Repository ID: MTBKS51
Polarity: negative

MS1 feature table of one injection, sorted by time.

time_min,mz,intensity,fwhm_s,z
11.32,153.882,5.1e0,4,-
11.33,112.983,8.1e0,5,-
11.34,162.839,2.2e1,9,-
11.34,127.869,2.1e1,11,-
11.34,104.930,4.7e0,5,-
11.35,146.939,1.6e1,6,-
11.35,161.862,1.2e1,3,-
11.35,206.966,1.2e1,3,-
11.36,405.263,1.0e1,6,-
11.36,122.897,7.1e0,5,-
11.37,144.924,1.3e1,3,-
11.37,141.868,1.1e1,4,-
11.38,118.924,1.2e1,4,-
11.38,145.933,1.0e1,4,-
11.39,134.985,1.0e1,3,-
11.39,199.802,9.1e0,3,-
11.39,123.907,5.1e0,3,-
11.40,160.844,2.4e1,18,-
11.40,159.864,1.2e1,5,-
11.41,136.890,1.6e1,8,-
11.41,123.903,7.1e0,8,-
11.42,168.838,9.1e0,4,-
11.42,205.840,8.1e0,4,-
11.42,178.978,7.1e0,8,-
11.42,177.855,8.1e0,4,-
11.43,297.154,1.9e1,8,-
11.44,378.794,4.1e0,5,-
11.45,153.875,9.1e0,4,-
11.46,114.934,1.6e1,5,-
11.46,184.867,5.1e0,5,-
11.47,174.869,2.2e1,3,-
11.47,113.930,5.1e0,6,-
11.48,118.990,8.1e0,5,-
11.49,199.857,1.2e1,5,-
11.50,125.931,1.6e1,4,-
11.50,164.838,9.9e0,7,-
11.50,311.169,9.8e0,5,-
11.50,187.846,9.7e0,4,-
11.50,168.836,8.1e0,6,-
11.51,144.924,1.4e1,5,-
